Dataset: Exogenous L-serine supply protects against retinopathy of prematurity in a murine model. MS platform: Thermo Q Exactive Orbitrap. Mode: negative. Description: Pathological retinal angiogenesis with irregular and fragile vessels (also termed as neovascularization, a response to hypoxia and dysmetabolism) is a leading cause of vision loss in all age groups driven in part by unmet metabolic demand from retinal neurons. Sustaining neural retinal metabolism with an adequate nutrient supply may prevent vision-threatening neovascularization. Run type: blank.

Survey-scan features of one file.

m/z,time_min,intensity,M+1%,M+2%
107.0349,19.92,1.1e5,4,-
233.9229,19.97,6.8e4,-,-
172.9564,20.17,2.8e6,-,-
238.8903,20.17,8.5e4,-,-
120.0151,20.24,4.6e4,-,-
166.9823,20.29,3.5e5,-,-
173.9560,20.29,2.6e5,13,-
155.9454,20.29,1.3e5,-,-
232.9234,20.31,4.6e5,-,-
154.9459,20.33,1.5e6,-,-
96.9683,20.33,5.5e4,-,-
94.9957,20.40,3.7e4,-,-
156.9427,20.52,7.6e4,-,-
131.0811,20.52,6.8e4,8,-
114.9349,20.54,2.0e5,-,-
95.9788,20.54,1.7e5,-,-
238.8904,20.56,7.7e4,-,-
134.9717,20.84,4.9e4,-,-
122.9661,21.26,4.0e4,-,-
162.9586,21.37,1.6e5,-,-
238.8904,21.42,4.5e4,-,-
188.9379,21.44,7.4e4,-,-
294.9023,21.51,4.0e4,-,-
114.9348,21.53,1.9e5,-,-
228.9305,21.56,1.2e5,2,-
310.8764,21.65,3.8e4,-,-
244.9045,21.67,7.6e4,-,-
358.7982,21.81,4.2e4,-,-
203.8330,21.81,4.0e4,-,-
160.9479,21.88,4.4e5,-,-
236.8598,21.88,1.3e5,2,21
276.8524,21.90,6.9e4,-,-
154.9139,21.90,5.6e4,-,-
382.8168,21.90,4.0e4,-,-
198.9038,21.93,1.1e5,3,-
116.9581,21.95,1.4e6,1,6
72.9684,21.95,1.8e5,-,-
95.9843,22.00,3.0e5,-,-
194.9065,22.00,5.1e4,-,-
220.8858,22.02,7.0e5,2,14
182.9299,22.02,4.9e5,-,-
260.8785,22.02,3.4e5,2,14
326.8502,22.02,1.7e5,4,2
342.8241,22.02,7.0e4,-,-
416.8405,22.02,6.2e4,-,-
96.9869,22.02,5.2e4,-,-
204.9118,22.05,1.4e6,2,6
162.9585,22.05,1.4e6,1,1
122.9661,22.05,9.8e5,1,1
100.9842,22.05,9.4e5,1,1
138.9400,22.05,7.9e5,-,-
178.9326,22.05,6.7e5,1,6
244.9045,22.05,6.6e5,2,6
188.9379,22.05,6.4e5,2,1
228.9305,22.05,5.0e5,2,1
166.9559,22.05,3.4e5,2,-
310.8763,22.05,2.2e5,4,8
139.9741,22.05,1.0e5,-,-
350.8688,22.05,9.5e4,-,-
294.9023,22.05,7.8e4,-,-
268.9231,22.05,6.2e4,-,-
334.8948,22.05,4.5e4,-,-
156.9505,22.05,4.3e4,-,-
140.9766,22.07,1.8e5,-,-
184.9665,22.07,1.6e5,3,-
200.9404,22.07,4.7e4,-,-
144.9740,22.09,1.6e5,-,-
366.8427,22.09,8.8e4,-,-
140.9381,22.09,4.3e4,-,-
432.8143,22.14,6.2e4,-,-
448.7884,22.14,4.0e4,-,-
114.9349,22.20,1.9e5,-,-
185.0893,22.41,4.2e4,7,-
106.0396,22.43,3.2e5,-,-
107.0349,22.43,9.4e4,4,-
145.0968,22.46,1.0e6,-,-
153.1110,22.46,8.8e4,-,-
245.0532,22.48,3.8e4,12,-
146.1001,22.53,4.8e4,-,-
173.1029,22.66,4.3e5,5,-
131.0811,22.66,1.0e5,-,-
183.1112,22.73,1.4e5,-,-
95.9843,23.19,5.0e4,-,-
114.9349,23.36,1.6e5,3,-
126.9036,23.43,8.4e4,-,-
114.9349,23.52,1.5e5,-,-
114.9349,23.89,1.6e5,-,-
194.9384,23.91,5.1e4,-,-
114.9348,24.09,1.6e5,-,-
160.9479,24.16,4.3e4,-,-
106.0396,24.35,5.0e5,3,-
107.0349,24.35,1.2e5,-,-
109.0393,24.35,6.4e4,-,-
132.0552,24.35,4.4e4,-,-
122.0346,24.35,4.1e4,-,-
91.0289,24.35,3.8e4,-,-
94.9622,24.37,3.8e4,-,-
194.9384,24.39,6.2e4,-,-
194.9384,24.53,7.2e4,-,-
114.9349,24.60,1.6e5,-,-
